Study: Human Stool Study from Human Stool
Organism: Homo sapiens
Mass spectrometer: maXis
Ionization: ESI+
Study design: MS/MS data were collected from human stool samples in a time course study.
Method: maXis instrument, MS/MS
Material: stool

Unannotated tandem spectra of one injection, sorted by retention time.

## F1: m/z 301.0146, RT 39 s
[223.055, 144]
[222.062, 72]
[221.058, 659]
[219.041, 76]
[204.031, 191]
[187.092, 171]
[186.089, 1000]
[185.081, 449]
[108.067, 220]
[107.060, 114]

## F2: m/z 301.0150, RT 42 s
[223.056, 186]
[222.062, 78]
[221.058, 597]
[206.030, 77]
[204.032, 158]
[187.092, 196]
[186.089, 1000]
[185.083, 587]
[108.068, 281]
[107.061, 110]

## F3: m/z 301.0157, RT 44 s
[223.053, 139]
[222.061, 89]
[221.058, 475]
[219.042, 108]
[204.032, 183]
[187.092, 110]
[186.089, 1000]
[185.081, 522]
[108.068, 277]
[107.060, 87]

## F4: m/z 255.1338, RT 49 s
[192.106, 388]
[182.116, 305]
[175.122, 279]
[161.081, 284]
[160.078, 316]
[150.091, 301]
[148.113, 1000]
[134.095, 320]
[120.080, 580]
[110.071, 367]

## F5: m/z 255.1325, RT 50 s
[210.110, 251]
[209.103, 304]
[175.122, 414]
[164.110, 492]
[160.073, 343]
[148.112, 1000]
[148.080, 250]
[134.097, 312]
[126.056, 529]
[120.080, 482]

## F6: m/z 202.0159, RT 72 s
[146.057, 1000]
[144.079, 259]
[143.070, 363]
[142.065, 358]
[130.064, 199]
[120.080, 162]
[118.065, 361]
[117.057, 183]
[115.054, 279]
[110.070, 173]

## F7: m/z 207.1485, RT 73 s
[188.072, 304]
[170.061, 311]
[162.055, 397]
[146.059, 1000]
[144.081, 527]
[144.044, 277]
[143.073, 422]
[132.080, 284]
[118.064, 582]
[115.055, 383]

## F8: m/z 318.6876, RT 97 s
[240.134, 290]
[239.153, 266]
[235.066, 256]
[171.984, 226]
[159.087, 230]
[157.102, 262]
[136.076, 1000]
[132.081, 228]
[129.101, 303]
[110.072, 365]

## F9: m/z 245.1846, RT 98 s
[188.068, 219]
[156.082, 249]
[146.059, 1000]
[145.074, 176]
[144.077, 518]
[143.070, 228]
[142.063, 187]
[129.067, 180]
[118.064, 536]
[117.073, 205]

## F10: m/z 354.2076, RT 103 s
[339.205, 130]
[321.191, 117]
[283.013, 99]
[256.160, 98]
[241.138, 125]
[240.137, 264]
[147.044, 182]
[136.076, 1000]
[129.103, 329]
[119.049, 224]

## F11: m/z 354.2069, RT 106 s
[240.137, 331]
[239.152, 163]
[183.148, 185]
[147.045, 336]
[137.080, 162]
[136.074, 1000]
[129.103, 569]
[120.051, 156]
[119.049, 188]
[91.055, 179]

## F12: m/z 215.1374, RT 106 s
[187.925, 151]
[184.076, 130]
[168.049, 175]
[144.080, 1000]
[143.073, 258]
[136.071, 173]
[134.106, 127]
[129.107, 154]
[123.048, 175]
[122.060, 169]

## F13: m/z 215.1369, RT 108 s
[172.085, 181]
[168.048, 298]
[145.080, 318]
[145.059, 242]
[144.080, 1000]
[143.069, 237]
[141.067, 210]
[113.968, 226]
[103.094, 201]
[103.053, 235]

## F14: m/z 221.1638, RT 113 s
[221.164, 99]
[163.061, 170]
[163.035, 157]
[162.054, 1000]
[145.074, 175]
[145.046, 138]
[144.043, 333]
[134.059, 157]
[91.055, 213]
[55.907, 95]

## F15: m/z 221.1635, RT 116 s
[199.076, 84]
[175.972, 85]
[163.058, 146]
[162.054, 1000]
[145.052, 96]
[144.046, 381]
[135.045, 116]
[134.061, 145]
[119.050, 103]
[108.964, 71]

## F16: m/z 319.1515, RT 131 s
[277.130, 261]
[237.136, 574]
[220.107, 528]
[178.134, 251]
[173.127, 341]
[166.062, 488]
[159.112, 315]
[147.114, 284]
[130.087, 351]
[110.071, 1000]

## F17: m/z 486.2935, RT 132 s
[369.222, 83]
[311.169, 75]
[274.140, 250]
[256.130, 126]
[213.157, 107]
[187.108, 1000]
[185.162, 180]
[185.093, 75]
[157.096, 214]
[139.088, 80]

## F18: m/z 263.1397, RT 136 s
[176.078, 142]
[170.059, 406]
[158.011, 140]
[145.060, 165]
[134.061, 148]
[129.101, 206]
[120.113, 136]
[120.081, 1000]
[103.051, 179]
[93.047, 138]

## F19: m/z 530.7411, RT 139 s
[529.174, 279]
[408.234, 234]
[337.205, 267]
[266.127, 265]
[248.120, 222]
[225.079, 232]
[187.101, 267]
[148.060, 1000]
[136.075, 567]
[130.052, 234]

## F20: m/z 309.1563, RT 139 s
[275.091, 1000]
[225.118, 210]
[225.078, 458]
[211.096, 237]
[181.051, 466]
[164.074, 218]
[151.041, 221]
[147.083, 302]
[146.033, 214]
[136.079, 216]

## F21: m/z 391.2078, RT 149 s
[208.113, 303]
[207.115, 1000]
[203.101, 225]
[186.115, 237]
[181.096, 328]
[170.066, 261]
[162.092, 295]
[136.074, 310]
[129.102, 447]
[120.082, 665]

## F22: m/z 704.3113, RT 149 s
[571.313, 230]
[474.228, 262]
[452.271, 202]
[361.139, 210]
[355.164, 230]
[333.115, 200]
[332.147, 294]
[326.101, 194]
[286.145, 345]
[231.099, 1000]

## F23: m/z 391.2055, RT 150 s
[307.137, 227]
[207.114, 1000]
[203.103, 202]
[183.153, 232]
[163.036, 199]
[162.094, 353]
[144.079, 213]
[136.074, 569]
[129.103, 781]
[120.081, 438]

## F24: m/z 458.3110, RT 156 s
[458.307, 1000]
[229.151, 253]
[216.144, 391]
[214.130, 270]
[197.105, 582]
[183.151, 321]
[173.073, 405]
[166.086, 272]
[129.102, 293]
[120.082, 265]

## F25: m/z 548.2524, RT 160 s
[548.253, 1000]
[489.210, 264]
[434.186, 271]
[425.179, 237]
[328.125, 219]
[318.136, 246]
[173.129, 271]
[164.068, 219]
[159.077, 237]
[151.040, 228]

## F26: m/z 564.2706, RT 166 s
[288.160, 183]
[277.120, 342]
[259.110, 251]
[253.122, 182]
[249.122, 521]
[231.114, 225]
[187.108, 1000]
[159.093, 208]
[136.078, 191]
[120.082, 214]

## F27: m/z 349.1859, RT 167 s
[349.185, 1000]
[242.087, 151]
[237.132, 183]
[221.116, 115]
[220.108, 158]
[188.072, 210]
[166.064, 144]
[136.075, 115]
[120.080, 152]
[110.073, 152]

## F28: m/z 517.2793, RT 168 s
[380.206, 374]
[285.136, 632]
[272.165, 427]
[257.144, 1000]
[213.095, 406]
[171.119, 339]
[129.107, 347]
[120.082, 427]
[116.072, 452]
[110.071, 602]

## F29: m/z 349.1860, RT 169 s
[349.187, 1000]
[311.104, 119]
[283.107, 145]
[237.125, 150]
[205.095, 131]
[193.078, 133]
[188.072, 472]
[136.076, 175]
[120.081, 116]
[110.074, 163]

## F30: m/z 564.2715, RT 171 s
[360.162, 89]
[288.157, 104]
[277.118, 143]
[249.123, 360]
[239.112, 81]
[231.111, 110]
[221.127, 81]
[188.112, 149]
[187.109, 1000]
[120.081, 145]

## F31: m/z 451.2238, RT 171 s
[217.120, 1000]
[208.116, 138]
[207.114, 463]
[203.102, 305]
[201.124, 150]
[162.090, 126]
[158.095, 130]
[136.079, 166]
[121.085, 147]
[120.080, 290]

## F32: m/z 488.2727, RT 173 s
[286.138, 612]
[203.135, 504]
[197.130, 294]
[187.073, 409]
[171.112, 728]
[160.085, 333]
[159.076, 1000]
[143.119, 418]
[132.103, 427]
[120.082, 492]

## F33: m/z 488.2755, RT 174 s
[286.142, 870]
[203.141, 426]
[187.071, 644]
[177.102, 604]
[171.114, 828]
[159.077, 1000]
[143.121, 710]
[136.076, 430]
[129.102, 472]
[120.081, 451]

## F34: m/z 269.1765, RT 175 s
[233.155, 496]
[207.141, 430]
[179.110, 547]
[173.133, 790]
[145.102, 496]
[133.102, 1000]
[131.086, 433]
[119.088, 367]
[107.086, 534]
[105.072, 573]

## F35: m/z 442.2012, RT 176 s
[414.200, 148]
[369.185, 150]
[316.143, 169]
[315.137, 1000]
[298.105, 231]
[269.131, 552]
[254.118, 238]
[136.077, 180]
[129.103, 184]
[119.074, 150]

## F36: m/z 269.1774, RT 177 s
[215.144, 362]
[179.108, 524]
[173.133, 523]
[161.134, 384]
[147.119, 486]
[145.102, 502]
[133.102, 1000]
[119.087, 544]
[107.087, 580]
[105.071, 889]

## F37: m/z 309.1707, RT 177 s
[243.113, 259]
[202.131, 173]
[201.125, 290]
[156.078, 534]
[139.038, 162]
[129.103, 189]
[121.086, 141]
[120.082, 1000]
[110.073, 786]
[103.055, 379]

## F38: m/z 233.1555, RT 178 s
[172.079, 197]
[168.140, 256]
[168.082, 321]
[159.101, 219]
[158.098, 1000]
[156.082, 327]
[146.062, 207]
[143.074, 613]
[130.066, 224]
[113.968, 257]

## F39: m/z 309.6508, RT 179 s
[243.111, 186]
[225.098, 102]
[201.125, 337]
[197.103, 86]
[156.077, 514]
[152.081, 75]
[121.087, 86]
[120.082, 1000]
[110.073, 564]
[103.056, 315]

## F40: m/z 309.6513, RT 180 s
[243.112, 128]
[225.099, 169]
[201.124, 250]
[179.094, 62]
[157.081, 100]
[156.078, 565]
[121.086, 114]
[120.082, 1000]
[110.073, 704]
[103.056, 311]

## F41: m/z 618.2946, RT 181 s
[618.288, 426]
[475.995, 199]
[356.204, 207]
[263.104, 350]
[243.110, 587]
[225.103, 233]
[174.971, 199]
[156.078, 1000]
[120.082, 466]
[110.071, 376]

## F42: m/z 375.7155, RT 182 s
[319.141, 125]
[200.142, 277]
[186.127, 178]
[185.092, 135]
[183.115, 212]
[155.118, 218]
[141.103, 248]
[129.103, 352]
[120.082, 1000]
[103.057, 116]

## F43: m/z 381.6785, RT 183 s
[300.132, 483]
[223.107, 706]
[211.040, 388]
[201.126, 358]
[178.087, 393]
[146.061, 953]
[136.078, 1000]
[123.049, 345]
[120.081, 766]
[110.073, 594]

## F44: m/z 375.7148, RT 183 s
[259.179, 83]
[200.140, 192]
[186.127, 102]
[183.113, 110]
[166.087, 75]
[155.118, 88]
[141.103, 114]
[129.104, 197]
[120.082, 1000]
[103.055, 105]

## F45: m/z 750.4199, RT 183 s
[750.424, 1000]
[524.290, 215]
[523.288, 603]
[514.304, 382]
[413.250, 455]
[228.132, 272]
[201.145, 229]
[200.139, 693]
[155.120, 211]
[129.103, 938]

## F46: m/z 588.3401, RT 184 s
[471.267, 429]
[387.195, 351]
[287.136, 536]
[286.171, 317]
[269.123, 290]
[242.117, 325]
[216.099, 1000]
[186.090, 424]
[185.129, 654]
[157.135, 706]

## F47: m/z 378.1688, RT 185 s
[358.131, 122]
[263.140, 376]
[204.115, 122]
[185.093, 1000]
[167.081, 117]
[155.122, 117]
[141.103, 119]
[136.076, 170]
[129.105, 273]
[120.081, 445]

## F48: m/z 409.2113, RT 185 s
[287.174, 274]
[229.111, 261]
[227.111, 259]
[173.128, 375]
[137.064, 257]
[134.100, 259]
[130.093, 274]
[129.104, 1000]
[120.084, 385]
[110.072, 554]

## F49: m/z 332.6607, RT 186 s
[253.132, 241]
[237.124, 174]
[235.120, 327]
[192.103, 189]
[174.092, 239]
[156.078, 1000]
[136.077, 736]
[120.081, 343]
[119.051, 133]
[110.072, 630]

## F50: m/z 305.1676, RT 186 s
[286.103, 203]
[262.146, 261]
[226.123, 347]
[210.093, 260]
[209.091, 271]
[184.108, 192]
[173.129, 688]
[129.104, 1000]
[120.083, 355]
[110.073, 306]

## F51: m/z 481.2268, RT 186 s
[282.125, 212]
[264.108, 154]
[235.109, 164]
[225.100, 282]
[201.124, 164]
[195.090, 363]
[130.050, 183]
[121.085, 157]
[120.082, 1000]
[110.072, 376]

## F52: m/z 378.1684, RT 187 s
[264.141, 93]
[263.142, 458]
[234.127, 100]
[233.167, 123]
[213.088, 212]
[185.093, 1000]
[139.088, 132]
[136.075, 135]
[129.104, 106]
[120.082, 353]

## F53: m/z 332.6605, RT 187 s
[253.132, 304]
[237.125, 265]
[235.120, 419]
[174.090, 211]
[157.078, 190]
[156.078, 1000]
[137.080, 166]
[136.077, 585]
[120.081, 244]
[110.073, 513]

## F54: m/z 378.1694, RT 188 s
[376.177, 110]
[263.140, 400]
[233.164, 133]
[213.087, 156]
[185.092, 1000]
[175.084, 99]
[139.089, 97]
[136.077, 137]
[121.084, 96]
[120.081, 433]

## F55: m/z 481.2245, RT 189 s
[481.221, 408]
[358.131, 326]
[323.096, 526]
[279.101, 338]
[265.123, 317]
[221.110, 376]
[136.077, 583]
[129.103, 605]
[120.081, 1000]
[110.072, 401]

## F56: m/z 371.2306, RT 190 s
[223.155, 487]
[209.104, 775]
[192.078, 321]
[181.109, 319]
[171.115, 248]
[166.060, 357]
[145.065, 205]
[136.086, 317]
[120.082, 400]
[110.071, 1000]

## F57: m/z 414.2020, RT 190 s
[384.193, 190]
[351.216, 234]
[223.157, 306]
[209.105, 386]
[203.067, 259]
[181.107, 323]
[175.072, 329]
[157.061, 595]
[143.117, 204]
[110.072, 1000]

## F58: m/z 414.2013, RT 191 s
[223.154, 210]
[209.103, 339]
[203.066, 160]
[192.075, 167]
[181.107, 220]
[175.072, 241]
[157.061, 514]
[131.084, 165]
[120.082, 157]
[110.072, 1000]

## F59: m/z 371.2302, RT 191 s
[322.188, 306]
[223.158, 300]
[214.108, 307]
[209.104, 799]
[197.130, 284]
[192.077, 499]
[181.105, 287]
[145.061, 333]
[136.087, 335]
[110.072, 1000]

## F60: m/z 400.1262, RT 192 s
[282.124, 334]
[230.075, 216]
[225.097, 233]
[195.082, 213]
[166.084, 182]
[136.076, 215]
[129.103, 253]
[120.081, 1000]
[110.072, 421]
[103.056, 199]

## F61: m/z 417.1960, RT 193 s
[282.119, 171]
[235.108, 125]
[225.100, 236]
[201.123, 226]
[197.102, 118]
[195.090, 163]
[121.086, 127]
[120.081, 1000]
[110.072, 496]
[103.054, 146]

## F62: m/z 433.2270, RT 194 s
[286.157, 220]
[229.148, 241]
[221.130, 349]
[185.130, 261]
[183.111, 251]
[136.076, 231]
[129.104, 535]
[121.083, 220]
[120.082, 1000]
[103.055, 272]

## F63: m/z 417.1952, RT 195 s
[229.119, 200]
[201.125, 624]
[195.088, 248]
[187.144, 343]
[183.112, 188]
[162.090, 206]
[136.077, 442]
[120.081, 1000]
[116.074, 252]
[110.071, 493]

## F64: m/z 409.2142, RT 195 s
[407.190, 1000]
[361.218, 437]
[349.183, 535]
[170.059, 530]
[159.090, 377]
[136.076, 983]
[132.083, 608]
[129.103, 827]
[120.082, 615]
[110.073, 569]

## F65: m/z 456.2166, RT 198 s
[428.221, 249]
[383.202, 243]
[315.137, 1000]
[269.132, 761]
[254.119, 308]
[215.138, 285]
[160.077, 248]
[136.075, 295]
[120.080, 391]
[119.073, 340]

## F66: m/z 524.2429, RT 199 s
[522.203, 738]
[415.166, 288]
[344.130, 296]
[261.143, 246]
[213.088, 457]
[148.060, 516]
[130.050, 370]
[129.103, 387]
[110.073, 1000]
[102.056, 362]

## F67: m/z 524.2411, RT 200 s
[522.201, 778]
[415.169, 242]
[226.120, 225]
[213.090, 203]
[201.086, 221]
[148.064, 188]
[130.052, 288]
[129.104, 360]
[110.073, 1000]
[102.057, 196]

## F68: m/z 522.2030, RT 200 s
[522.202, 585]
[504.196, 122]
[494.207, 189]
[476.190, 153]
[250.123, 131]
[213.087, 221]
[156.077, 120]
[129.103, 156]
[110.072, 1000]
[102.053, 149]

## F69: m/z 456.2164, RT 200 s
[428.220, 403]
[353.063, 311]
[315.135, 939]
[269.131, 1000]
[254.118, 331]
[201.123, 275]
[136.077, 386]
[129.103, 244]
[120.079, 298]
[119.076, 269]

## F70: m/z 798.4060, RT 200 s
[612.305, 550]
[594.292, 309]
[485.250, 336]
[484.247, 422]
[467.240, 329]
[466.233, 1000]
[383.194, 481]
[355.197, 651]
[209.096, 295]
[187.109, 583]

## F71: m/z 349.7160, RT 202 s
[341.266, 148]
[270.194, 389]
[254.169, 156]
[253.167, 1000]
[211.150, 176]
[196.062, 114]
[194.119, 119]
[185.103, 277]
[169.133, 136]
[120.084, 125]

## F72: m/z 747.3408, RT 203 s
[643.298, 200]
[642.290, 310]
[529.214, 572]
[501.265, 853]
[396.229, 621]
[368.235, 277]
[283.143, 1000]
[213.112, 255]
[212.105, 651]
[167.080, 220]

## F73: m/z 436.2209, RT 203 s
[270.149, 247]
[249.126, 694]
[231.114, 536]
[227.116, 1000]
[209.105, 295]
[186.092, 374]
[169.097, 456]
[141.103, 242]
[120.082, 1000]
[110.073, 776]

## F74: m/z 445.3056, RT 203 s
[228.180, 127]
[227.177, 359]
[219.135, 215]
[213.163, 126]
[201.125, 123]
[199.182, 1000]
[186.125, 107]
[185.166, 127]
[170.066, 125]
[129.103, 136]

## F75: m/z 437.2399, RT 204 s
[437.241, 1000]
[249.124, 139]
[231.115, 84]
[227.115, 160]
[209.106, 48]
[186.093, 76]
[169.098, 73]
[141.104, 46]
[120.082, 182]
[110.073, 181]

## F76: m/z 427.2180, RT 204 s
[295.084, 396]
[239.146, 277]
[229.157, 282]
[215.141, 1000]
[150.089, 251]
[136.078, 253]
[133.104, 250]
[130.089, 334]
[120.081, 349]
[110.073, 248]

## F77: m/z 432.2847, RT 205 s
[415.256, 239]
[370.125, 185]
[293.150, 139]
[249.123, 142]
[229.154, 144]
[177.113, 488]
[156.075, 131]
[134.089, 196]
[133.087, 1000]
[120.081, 200]

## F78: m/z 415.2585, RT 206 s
[413.145, 310]
[201.123, 268]
[187.109, 297]
[177.113, 402]
[172.071, 209]
[159.114, 329]
[133.087, 1000]
[129.102, 267]
[120.085, 332]
[110.074, 305]

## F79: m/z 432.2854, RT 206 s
[415.258, 328]
[371.229, 177]
[201.122, 138]
[177.113, 615]
[173.128, 146]
[171.082, 138]
[134.092, 113]
[133.086, 1000]
[120.081, 136]
[116.070, 132]

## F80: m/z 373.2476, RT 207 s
[215.142, 349]
[214.161, 490]
[197.131, 678]
[196.145, 1000]
[182.080, 297]
[169.135, 522]
[132.103, 437]
[129.068, 558]
[120.083, 319]
[110.073, 403]

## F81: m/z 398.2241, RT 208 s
[365.196, 215]
[337.204, 249]
[252.109, 469]
[223.156, 168]
[195.090, 368]
[172.085, 157]
[167.093, 334]
[159.077, 220]
[120.083, 207]
[110.072, 1000]

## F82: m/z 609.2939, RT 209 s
[520.237, 457]
[407.163, 355]
[332.116, 398]
[303.173, 466]
[260.088, 688]
[201.123, 517]
[173.128, 1000]
[163.082, 336]
[140.075, 365]
[120.083, 993]

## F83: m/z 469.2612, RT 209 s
[452.237, 387]
[322.192, 1000]
[305.161, 342]
[259.159, 458]
[229.154, 332]
[152.075, 324]
[136.076, 422]
[129.105, 381]
[128.071, 332]
[120.081, 623]

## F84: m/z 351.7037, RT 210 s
[275.117, 386]
[186.125, 732]
[170.062, 1000]
[159.092, 557]
[152.073, 405]
[142.066, 439]
[136.074, 394]
[132.081, 445]
[129.104, 402]
[120.086, 537]

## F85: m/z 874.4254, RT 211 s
[874.425, 283]
[502.255, 183]
[456.212, 173]
[402.209, 258]
[401.208, 1000]
[383.194, 124]
[343.130, 92]
[286.140, 90]
[284.126, 201]
[213.089, 202]

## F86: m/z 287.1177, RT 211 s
[287.117, 696]
[244.108, 294]
[243.090, 1000]
[216.113, 252]
[216.077, 522]
[200.083, 229]
[198.066, 481]
[173.107, 513]
[172.089, 884]
[135.081, 196]

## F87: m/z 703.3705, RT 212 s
[586.289, 576]
[404.222, 427]
[401.210, 479]
[383.199, 422]
[300.157, 493]
[287.136, 316]
[216.102, 750]
[215.141, 371]
[187.073, 1000]
[186.089, 357]

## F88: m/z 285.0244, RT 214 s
[243.092, 46]
[172.090, 53]
[158.011, 37]
[157.017, 87]
[156.013, 925]
[132.015, 43]
[130.017, 157]
[109.049, 70]
[108.046, 1000]
[92.051, 191]

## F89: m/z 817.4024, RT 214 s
[502.257, 137]
[402.211, 201]
[401.208, 1000]
[399.198, 121]
[298.142, 264]
[284.127, 358]
[229.120, 234]
[213.089, 276]
[201.126, 204]
[189.130, 129]

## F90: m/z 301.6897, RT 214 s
[186.125, 197]
[170.063, 659]
[159.093, 1000]
[143.120, 452]
[142.067, 250]
[141.102, 229]
[132.081, 411]
[130.067, 359]
[129.103, 960]
[115.056, 117]

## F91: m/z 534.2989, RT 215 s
[287.182, 222]
[286.180, 1000]
[251.127, 147]
[221.132, 362]
[189.125, 223]
[176.109, 272]
[169.099, 982]
[141.105, 385]
[120.082, 365]
[110.072, 176]

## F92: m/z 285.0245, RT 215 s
[157.015, 59]
[156.013, 942]
[132.016, 45]
[130.018, 176]
[109.049, 81]
[108.046, 1000]
[92.051, 167]

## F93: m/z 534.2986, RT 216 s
[287.179, 284]
[286.177, 1000]
[209.094, 272]
[189.123, 257]
[176.113, 296]
[171.114, 300]
[169.098, 471]
[141.104, 541]
[120.081, 612]
[110.073, 466]

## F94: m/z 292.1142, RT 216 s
[292.114, 185]
[222.098, 190]
[191.075, 182]
[175.110, 272]
[174.105, 1000]
[157.080, 203]
[131.064, 326]
[130.066, 473]
[119.017, 530]
[111.048, 174]

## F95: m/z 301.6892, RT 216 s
[285.101, 247]
[186.128, 214]
[170.060, 241]
[159.093, 401]
[143.120, 205]
[136.078, 231]
[132.080, 265]
[130.067, 325]
[129.104, 1000]
[120.081, 205]

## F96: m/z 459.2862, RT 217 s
[331.086, 738]
[253.099, 328]
[229.154, 309]
[201.125, 404]
[183.114, 340]
[177.114, 1000]
[175.096, 296]
[136.078, 323]
[133.086, 892]
[129.104, 383]

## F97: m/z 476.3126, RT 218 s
[460.292, 119]
[459.283, 257]
[230.118, 168]
[221.138, 141]
[201.125, 130]
[177.114, 508]
[156.077, 125]
[136.077, 268]
[134.091, 100]
[133.087, 1000]

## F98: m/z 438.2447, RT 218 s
[438.243, 966]
[421.215, 351]
[312.196, 275]
[231.115, 199]
[222.132, 197]
[215.142, 1000]
[186.123, 567]
[129.103, 617]
[120.082, 501]
[110.072, 197]

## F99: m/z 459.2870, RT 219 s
[331.089, 243]
[231.173, 152]
[229.123, 186]
[201.124, 239]
[181.054, 165]
[177.113, 416]
[173.090, 126]
[136.079, 245]
[133.087, 1000]
[116.073, 146]

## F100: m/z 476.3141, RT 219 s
[459.290, 327]
[415.258, 131]
[272.147, 130]
[178.121, 137]
[177.115, 352]
[136.078, 369]
[134.060, 136]
[133.087, 1000]
[131.072, 158]
[120.085, 179]
